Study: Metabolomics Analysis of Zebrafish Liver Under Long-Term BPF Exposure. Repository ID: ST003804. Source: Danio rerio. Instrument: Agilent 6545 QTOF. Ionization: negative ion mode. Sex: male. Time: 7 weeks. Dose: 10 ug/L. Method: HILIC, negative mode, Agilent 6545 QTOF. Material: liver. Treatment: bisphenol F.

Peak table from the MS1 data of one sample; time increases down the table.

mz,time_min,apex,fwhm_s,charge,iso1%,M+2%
325.0,0.15,2.8e2,17,-,-,-
246.0,0.27,2.6e2,7,-,-,-
495.0,0.39,2.5e2,12,-,-,-
967.0,0.53,3.1e2,18,-,-,-
196.0,0.53,2.8e2,9,-,-,-
485.1,0.73,3.0e2,15,-,-,-
150.0,0.77,2.8e2,17,-,-,-
210.9,0.80,3.0e2,8,-,-,-
171.1,0.87,2.6e2,9,-,-,-
814.5,1.02,2.9e2,5,-,-,-
538.3,1.03,3.2e2,4,-,-,-
918.6,1.08,3.1e2,5,-,-,-
768.3,1.16,3.0e2,7,-,-,-
284.3,1.56,2.9e2,7,-,-,-
312.2,1.70,3.2e2,9,-,-,-
139.0,1.70,2.8e2,8,-,-,-
850.5,1.70,2.5e2,5,-,-,-
840.5,1.71,3.2e2,8,-,-,-
764.5,1.73,3.1e2,7,-,-,-
205.9,1.73,2.9e2,9,-,-,-
791.5,1.76,3.1e2,8,-,-,-
105.9,1.76,2.7e2,6,-,-,-
171.1,1.81,3.2e2,6,-,-,-
129.1,1.86,2.5e2,10,-,-,-
560.9,1.94,3.2e2,60,-,-,-
195.9,2.01,3.1e2,12,-,-,-
256.2,2.18,2.7e2,10,-,-,-
232.9,2.23,3.0e2,26,-,-,-
256.1,2.34,2.5e2,8,-,-,-
284.3,2.42,2.9e2,20,-,-,-
171.1,2.44,2.7e2,21,-,-,-
256.2,2.59,2.9e2,17,-,-,-
966.0,2.64,3.0e2,44,-,-,-
395.0,2.64,3.0e2,8,-,-,-
149.0,2.67,2.9e2,7,-,-,-
171.1,2.96,2.6e2,10,-,-,-
103.0,2.97,3.0e2,13,-,-,-
85.0,3.09,3.0e2,9,-,-,-
243.1,3.12,3.2e2,6,-,-,-
150.0,3.19,2.9e2,10,-,-,-
238.1,3.20,2.4e2,9,-,-,-
239.1,3.22,2.8e2,9,-,-,-
966.0,3.25,2.7e2,14,-,-,-
167.1,3.27,2.2e2,8,-,-,-
256.2,3.29,3.1e2,27,-,-,-
123.9,3.39,3.1e2,15,-,-,-
195.9,3.39,2.3e2,11,-,-,-
966.0,3.40,2.4e2,7,-,-,-
403.9,3.49,2.8e2,22,-,-,-
149.0,3.50,3.1e2,8,-,-,-
81.0,3.60,3.0e2,8,-,-,-
123.9,3.70,3.2e2,40,-,-,-
966.0,3.77,3.0e2,16,-,-,-
89.0,3.97,2.6e2,10,-,-,-
239.1,4.03,2.9e2,7,-,-,-
173.0,4.12,2.7e2,8,-,-,-
537.7,4.28,3.1e2,5,-,-,-
336.9,4.33,3.2e2,9,-,-,-
136.0,4.41,3.2e2,15,-,-,-
141.0,4.43,3.2e2,8,-,-,-
75.0,4.58,3.2e2,14,-,-,-
102.1,4.66,2.5e2,9,-,-,-
311.1,4.71,2.7e2,4,-,-,-
113.0,4.81,2.8e2,18,-,-,-
133.0,4.89,3.1e2,8,-,-,-
229.1,5.01,2.7e2,11,-,-,-
75.0,5.01,2.6e2,5,-,-,-
128.0,5.04,2.5e2,6,-,-,-
81.0,5.13,2.8e2,25,-,-,-
311.1,5.14,3.2e2,26,-,-,-
343.1,5.14,2.2e2,6,-,-,-
89.0,5.16,3.1e2,16,-,-,-
325.2,5.23,2.6e2,15,-,-,-
387.0,5.31,2.4e2,6,-,-,-
327.1,5.34,3.0e2,4,-,-,-
252.1,5.34,2.9e2,5,-,-,-
185.0,5.51,3.1e2,13,-,-,-
402.0,5.51,2.9e2,5,-,-,-
140.1,5.61,2.9e2,12,-,-,-
206.0,5.66,3.0e2,7,-,-,-
311.2,5.69,3.0e2,22,-,-,-
219.1,5.72,3.2e2,5,-,-,-
239.0,5.72,2.5e2,6,-,-,-
174.0,5.77,2.7e2,8,-,-,-
130.0,5.79,3.0e2,21,-,-,-
232.9,5.81,3.0e2,5,-,-,-
239.0,5.89,2.6e2,7,-,-,-
143.1,6.29,3.1e2,9,-,-,-
365.1,6.40,3.0e2,6,-,-,-
157.1,6.42,3.1e2,11,-,-,-
173.0,6.44,2.8e2,27,-,-,-
320.0,6.45,2.8e2,7,-,-,-
337.1,6.47,3.2e2,8,-,-,-
179.1,6.57,3.1e2,7,-,-,-
157.1,6.62,3.0e2,9,-,-,-
175.0,6.62,2.9e2,10,-,-,-
81.0,6.69,3.0e2,18,-,-,-
193.0,6.70,2.3e2,7,-,-,-
157.1,6.75,2.6e2,8,-,-,-
179.1,6.83,3.0e2,7,-,-,-
118.1,6.97,2.6e2,6,-,-,-
85.0,7.10,2.3e2,6,-,-,-
191.0,7.35,2.7e2,12,-,-,-
157.1,7.55,3.2e2,43,-,-,-
121.0,7.63,3.1e2,5,-,-,-
85.0,7.86,2.6e2,10,-,-,-
121.0,7.96,3.0e2,10,-,-,-
195.9,8.08,2.4e2,11,-,-,-
157.1,8.23,3.2e2,42,-,-,-
121.0,8.24,2.2e2,6,-,-,-
85.0,8.34,2.4e2,11,-,-,-
101.1,8.44,2.9e2,14,-,-,-
121.0,8.48,2.4e2,7,-,-,-
121.0,8.79,2.8e2,11,-,-,-
143.1,8.81,3.1e2,24,-,-,-
77.0,9.06,2.8e2,13,-,-,-
294.9,9.36,3.1e2,12,-,-,-
157.1,9.57,2.7e2,8,-,-,-
232.9,9.94,2.7e2,9,-,-,-
157.1,10.07,2.9e2,10,-,-,-
191.0,10.22,2.4e2,7,-,-,-
143.1,10.35,3.2e2,46,-,-,-
133.0,10.62,3.1e2,18,-,-,-
157.1,10.66,2.3e2,6,-,-,-
560.9,10.71,3.0e2,34,-,-,-
97.0,10.78,3.1e2,6,-,-,-
107.9,10.98,2.6e2,10,-,-,-
97.0,11.01,2.9e2,8,-,-,-
97.0,11.51,2.6e2,17,-,-,-
143.1,11.89,2.9e2,9,-,-,-
85.0,11.94,2.7e2,10,-,-,-
123.9,11.99,2.6e2,16,-,-,-
116.9,12.09,2.7e2,27,-,-,-
97.0,12.09,2.7e2,9,-,-,-
339.9,12.11,3.0e2,58,-,-,-
143.1,12.19,2.5e2,9,-,-,-
234.9,12.32,2.9e2,14,-,-,-
96.0,12.32,2.9e2,15,-,-,-
107.9,12.39,2.9e2,9,-,-,-
293.2,12.60,2.8e2,34,-,-,-
234.9,12.65,3.2e2,14,-,-,-
115.1,12.80,3.1e2,31,-,-,-
250.0,12.82,2.8e2,14,-,-,-
96.0,12.92,2.9e2,23,-,-,-
107.9,13.07,2.9e2,7,-,-,-
194.9,13.19,2.9e2,11,-,-,-
339.9,13.25,3.2e2,17,-,-,-
96.0,13.27,3.2e2,22,-,-,-
77.0,13.85,2.8e2,16,-,-,-
337.9,14.16,2.8e2,10,-,-,-
234.9,14.56,3.1e2,14,-,-,-
115.1,15.16,3.2e2,10,-,-,-
123.9,15.24,2.9e2,12,-,-,-
123.9,15.61,2.9e2,11,-,-,-
293.2,15.67,2.5e2,10,-,-,-
491.0,16.10,2.6e2,8,-,-,-
246.0,16.19,3.2e2,68,-,-,-
183.0,16.25,2.9e2,44,-,-,-
415.0,16.30,2.8e2,6,-,-,-
325.0,16.35,3.1e2,8,-,-,-
491.0,16.69,3.0e2,24,-,-,-
85.0,16.80,2.8e2,10,-,-,-
196.0,17.04,2.5e2,4,-,-,-
85.0,17.19,3.2e2,14,-,-,-
325.0,17.19,2.7e2,17,-,-,-
183.0,17.24,2.7e2,28,-,-,-
95.0,17.32,2.9e2,4,-,-,-
196.0,17.39,3.1e2,10,-,-,-
325.0,17.64,3.0e2,19,-,-,-
325.0,18.37,2.8e2,14,-,-,-
129.0,18.56,2.8e2,18,-,-,-
95.0,18.74,2.9e2,14,-,-,-
95.0,19.07,2.7e2,12,-,-,-
325.0,19.09,2.6e2,20,-,-,-
196.0,19.12,2.9e2,11,-,-,-
246.0,19.29,2.6e2,8,-,-,-
325.0,19.37,2.8e2,8,-,-,-
85.0,19.47,3.0e2,16,-,-,-
183.0,19.57,2.9e2,10,-,-,-
246.0,19.72,3.2e2,41,-,-,-
491.0,19.77,2.9e2,18,-,-,-
246.0,20.27,3.2e2,27,-,-,-
183.0,20.32,2.8e2,9,-,-,-
129.0,20.54,2.9e2,14,-,-,-
265.0,20.64,2.6e2,17,-,-,-
325.0,20.66,2.8e2,23,-,-,-
957.0,20.88,2.7e2,9,-,-,-
491.0,20.94,3.0e2,8,-,-,-
246.0,20.98,3.1e2,16,-,-,-
957.0,21.31,2.7e2,11,-,-,-
246.0,21.33,3.2e2,16,-,-,-
325.0,21.38,3.2e2,13,-,-,-
183.0,21.38,3.2e2,17,-,-,-
495.0,21.46,2.8e2,9,-,-,-
91.0,21.63,2.5e2,8,-,-,-
325.0,21.64,3.0e2,9,-,-,-
495.0,21.69,3.0e2,16,-,-,-
95.0,21.81,2.8e2,8,-,-,-
246.0,21.86,2.9e2,33,-,-,-
95.0,22.13,2.8e2,13,-,-,-
495.0,22.19,2.5e2,8,-,-,-
196.0,22.48,3.1e2,26,-,-,-
495.0,22.58,2.6e2,8,-,-,-
129.0,22.74,2.5e2,10,-,-,-
95.0,22.78,3.2e2,26,-,-,-
495.0,23.08,2.9e2,8,-,-,-
957.0,23.13,2.8e2,10,-,-,-
129.0,23.24,2.7e2,11,-,-,-
183.0,23.31,2.8e2,18,-,-,-
246.0,23.39,3.1e2,37,-,-,-
196.0,23.41,3.2e2,48,-,-,-
